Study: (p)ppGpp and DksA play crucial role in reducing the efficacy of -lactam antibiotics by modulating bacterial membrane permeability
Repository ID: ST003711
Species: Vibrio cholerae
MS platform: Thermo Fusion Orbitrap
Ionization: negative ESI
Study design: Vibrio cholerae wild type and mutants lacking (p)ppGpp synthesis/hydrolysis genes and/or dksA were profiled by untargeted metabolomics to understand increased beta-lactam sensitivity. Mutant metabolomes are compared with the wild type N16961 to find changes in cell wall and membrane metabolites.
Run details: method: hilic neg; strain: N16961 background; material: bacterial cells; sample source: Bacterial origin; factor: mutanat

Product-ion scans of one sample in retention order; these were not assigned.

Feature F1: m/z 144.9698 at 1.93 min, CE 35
high, >30%: [56.0861, 72.9426, 87.0937]

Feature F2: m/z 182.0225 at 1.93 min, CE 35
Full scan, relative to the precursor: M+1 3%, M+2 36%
high, >30%: [108.0449, 108.9014]
mid, 10-30%: [52.6895, 60.4648, 62.7405, 72.1052, 84.2674, 85.3792, 93.8312]

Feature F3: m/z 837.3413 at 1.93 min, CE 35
high, >30%: [70.9457, 72.9426, 87.9722, 89.9691, 123.9487, 125.9462, 140.9753, 142.9724, 144.9692, 193.9786, 195.9755, 355.9839, 408.9872, 409.9851, 435.4882, 445.3221, 462.9881, 463.6544, 464.9854]
mid, 10-30%: [197.9723, 248.9786, 301.9825, 354.9851, 356.9825, 407.9890, 410.9835, 426.9870, 427.6520, 436.4846, 461.9901, 479.9913, 480.6568, 481.3213, 481.9888, 491.4854, 498.3215]

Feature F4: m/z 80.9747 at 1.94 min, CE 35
high, >30%: [50.8048, 56.9699, 57.4758, 62.8874, 63.1927, 65.3019, 66.0146]

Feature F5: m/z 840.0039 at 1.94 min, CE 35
high, >30%: [70.9455, 72.9426, 87.9721, 89.9690, 125.9459, 140.9755, 142.9725, 144.9690, 149.9987, 195.9753, 197.9725, 356.9833, 409.9832, 411.9815, 446.6532, 464.9859, 465.9828]
mid, 10-30%: [127.9426, 149.9620, 248.9791, 250.9760, 256.9646, 303.9785, 438.4856, 445.9881, 463.9857, 464.3218, 482.6515, 576.0073]

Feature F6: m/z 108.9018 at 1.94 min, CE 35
high, >30%: [108.9015]
mid, 10-30%: [52.7074, 57.8781, 58.9497, 59.8138, 61.1644]

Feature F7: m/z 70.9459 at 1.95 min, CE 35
high, >30%: [58.0479, 60.1455, 62.0935, 66.4567, 68.5493]

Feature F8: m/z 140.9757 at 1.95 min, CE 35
high, >30%: [59.0135, 70.9457]
low, <10%: [73.1062, 139.0400]

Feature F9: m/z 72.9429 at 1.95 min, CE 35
high, >30%: [50.0290, 50.9133, 50.9320, 50.9400, 50.9755, 52.2631, 52.8328, 52.9435, 53.0409, 53.0550, 53.5832, 55.1647, 57.9225, 57.9584, 58.2915, 58.3284, 60.2116, 60.4723, 62.9045, 65.9554, 66.7475, 66.9024, 66.9913, 67.4779, 68.0252, 68.3996, 68.7983, 68.8762, 68.9033, 68.9274, 68.9632, 69.9785, 70.0423]

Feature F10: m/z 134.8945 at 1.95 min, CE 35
high, >30%: [99.9253, 134.8941]
low, <10%: [89.8630, 107.0496, 122.8992]

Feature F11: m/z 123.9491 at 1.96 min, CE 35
high, >30%: [51.1921, 52.2817, 66.0952, 72.4939, 93.0707, 104.6814, 110.5075]

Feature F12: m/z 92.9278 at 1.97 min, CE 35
high, >30%: [52.9025, 59.0135, 65.0141, 81.8823, 92.9275]

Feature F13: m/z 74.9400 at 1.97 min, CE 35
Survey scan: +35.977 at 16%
high, >30%: [59.3117, 63.5193]

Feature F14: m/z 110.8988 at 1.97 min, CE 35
high, >30%: [110.8984]
mid, 10-30%: [53.4083, 54.8539, 56.6415, 62.2653, 65.3421, 73.5914, 84.1890, 84.3887, 85.3134, 96.4344, 99.2371]

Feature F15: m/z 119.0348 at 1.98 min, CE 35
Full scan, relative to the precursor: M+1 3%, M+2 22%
high, >30%: [59.0135]

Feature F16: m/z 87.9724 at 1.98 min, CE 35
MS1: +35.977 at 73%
high, >30%: [51.2508, 53.3729, 75.9200, 85.7628]

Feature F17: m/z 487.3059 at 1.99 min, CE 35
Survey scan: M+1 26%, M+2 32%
high, >30%: [487.3048]
low, <10%: [87.9722, 126.8698, 140.9752, 180.0656, 236.0777, 240.3042, 320.0001]

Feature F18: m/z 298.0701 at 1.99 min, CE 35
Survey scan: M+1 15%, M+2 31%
high, >30%: [55.0049, 57.9152, 119.8430, 129.9876, 282.8569, 288.8243]

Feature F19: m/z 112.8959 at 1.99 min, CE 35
high, >30%: [68.9954]
mid, 10-30%: [67.7219, 72.7941, 93.5071, 112.8959]

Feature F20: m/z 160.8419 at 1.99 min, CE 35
high, >30%: [160.8419]
mid, 10-30%: [55.6924, 56.1138, 59.0135, 78.6354, 79.5761, 95.1552, 99.0082, 122.6679, 157.3940]

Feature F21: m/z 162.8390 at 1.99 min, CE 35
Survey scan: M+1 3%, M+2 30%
high, >30%: [162.8383]
mid, 10-30%: [60.9179, 66.0596, 70.0876, 121.1034, 147.8575, 152.1308]

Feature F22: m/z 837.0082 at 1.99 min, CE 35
high, >30%: [70.9457, 72.9427, 87.9722, 89.9693, 123.9486, 125.9458, 140.9754, 142.9724, 193.9785, 195.9755, 408.9870, 409.9847, 426.9864, 460.9924, 462.9888, 463.6558, 479.9909, 481.3224]
mid, 10-30%: [144.9693, 197.9728, 248.9782, 301.9822, 303.9785, 355.9834, 356.9825, 407.9904, 410.9858, 427.6533, 436.4852, 437.4847, 443.9890, 444.6521, 445.9856, 463.9854, 481.9870, 498.9909]

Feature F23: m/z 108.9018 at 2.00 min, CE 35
high, >30%: [108.9015]
mid, 10-30%: [55.4756, 55.6996, 61.7928, 80.6020, 101.3325, 103.8747]

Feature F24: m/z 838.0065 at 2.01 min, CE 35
high, >30%: [70.9457, 72.9428, 87.9723, 89.9693, 123.9487, 125.9459, 140.9755, 142.9724, 144.9692, 193.9786, 195.9757, 301.9823, 354.9853, 356.9822, 409.9858, 435.4894, 437.4859, 445.3221, 445.9860, 462.9893, 481.3222, 498.9912]
mid, 10-30%: [197.9725, 248.9794, 302.9807, 303.9805, 357.9820, 410.9835, 411.9820, 428.3188, 436.4863, 463.6540, 463.9857, 464.9857, 481.9885, 498.3241]

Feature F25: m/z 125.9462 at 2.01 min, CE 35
high, >30%: [52.2087, 52.8119, 68.9951, 70.9905, 73.1939, 79.9568, 81.1221, 86.7669]

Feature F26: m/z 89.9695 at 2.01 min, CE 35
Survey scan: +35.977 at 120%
high, >30%: [51.2336, 52.8052, 55.8802, 56.6642, 77.6853, 78.2086]

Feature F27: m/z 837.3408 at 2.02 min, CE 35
high, >30%: [70.9457, 72.9427, 87.9723, 89.9692, 123.9489, 125.9457, 140.9754, 142.9725, 193.9787, 195.9756, 445.9870, 462.9903]
mid, 10-30%: [127.9428, 144.9693, 197.9726, 248.9785, 301.9822, 303.9794, 354.9853, 355.9843, 356.9826, 407.9891, 408.9869, 409.9864, 410.9827, 436.4870, 437.4857, 443.9903, 445.3220, 461.9918, 462.3245, 463.6547, 463.9865, 479.3250, 498.3247, 499.6577]

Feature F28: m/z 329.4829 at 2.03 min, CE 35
high, >30%: [70.9458, 72.9427, 87.9723, 89.9693, 123.9485, 125.9459, 140.9751, 142.9722, 221.1541]
mid, 10-30%: [108.9192, 142.9827, 195.9757, 236.1051, 283.2641, 293.1754, 315.7481]

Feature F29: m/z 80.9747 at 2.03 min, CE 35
high, >30%: [63.2468, 68.0882, 75.0695, 79.4738]

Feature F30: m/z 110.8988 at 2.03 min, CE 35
high, >30%: [110.8986]
mid, 10-30%: [58.8180, 69.3604, 69.5953, 70.1746, 72.7157, 93.6868, 95.0588]

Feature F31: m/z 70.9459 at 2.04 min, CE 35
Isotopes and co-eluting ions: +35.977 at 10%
high, >30%: [50.4482, 50.6809, 50.8180, 50.9320, 50.9544, 51.5332, 51.8100, 52.7820, 52.8227, 52.9352, 52.9557, 52.9707, 53.1958, 53.8134, 54.5035, 59.9326, 60.8636, 63.6390, 68.1017, 68.4584, 68.5217, 68.6858]

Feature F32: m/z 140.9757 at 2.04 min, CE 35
high, >30%: [59.0135, 70.9456]
low, <10%: [67.0283, 101.9030, 118.0910, 122.9044]

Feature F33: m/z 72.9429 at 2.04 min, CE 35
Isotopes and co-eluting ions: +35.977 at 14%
high, >30%: [55.2578, 66.9843, 72.9427]

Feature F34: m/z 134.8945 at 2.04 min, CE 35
high, >30%: [99.9254, 134.8942]
low, <10%: [59.0133, 120.8603]

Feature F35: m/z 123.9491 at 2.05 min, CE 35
high, >30%: [76.1037, 87.9321, 103.9335, 111.0245]

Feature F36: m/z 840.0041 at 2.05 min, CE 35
high, >30%: [70.9456, 72.9428, 87.9721, 89.9691, 123.9488, 125.9454, 140.9753, 142.9723, 144.9694, 195.9754, 197.9730, 303.9790, 409.9845, 439.4821, 447.3177, 463.6536, 464.3213, 464.9858, 483.3196, 500.3236]
mid, 10-30%: [110.0116, 127.9432, 145.9498, 215.7706, 220.2655, 247.7765, 356.9809, 357.9807, 427.6550, 444.7415, 445.3205, 485.7058]

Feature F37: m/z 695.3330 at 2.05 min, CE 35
high, >30%: [70.9456, 72.9426, 87.9722, 89.9692, 123.9488, 125.9456, 140.9752, 142.9724, 144.9693, 193.9787, 195.9755, 197.9728, 248.9792, 463.9871, 464.9862]
mid, 10-30%: [74.9394, 82.9533, 106.9222, 127.9429, 246.9819, 250.9753, 301.9828, 303.9791, 355.9846, 356.9807, 408.9877, 409.9862, 435.4886, 436.4867, 460.9907, 461.9909, 462.9897, 489.4893, 490.4884, 491.4878, 616.3833]

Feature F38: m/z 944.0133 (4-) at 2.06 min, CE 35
high, >30%: [70.9457, 72.9428, 87.9721, 89.9692, 123.9487, 140.9753]
mid, 10-30%: [63.4218, 99.8302, 101.0027, 125.9456, 142.9727, 143.1678, 165.0434, 170.2359, 224.1504, 248.9286, 268.6311, 375.7038, 426.9879, 427.6534, 436.4869, 443.9899, 445.3206, 445.9842, 458.9218, 462.9899, 479.9926, 480.6585, 498.9891, 499.6546, 551.9934, 605.6614, 837.3351, 1486.3413, 1632.8379, 1724.1017]

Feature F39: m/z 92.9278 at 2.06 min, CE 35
high, >30%: [76.4258, 92.9275]

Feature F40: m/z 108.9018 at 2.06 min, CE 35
high, >30%: [108.9015]
mid, 10-30%: [53.8849, 57.1406, 59.6626, 62.3944, 67.4689, 70.7739, 81.4194, 83.1548, 88.1906, 99.9218]
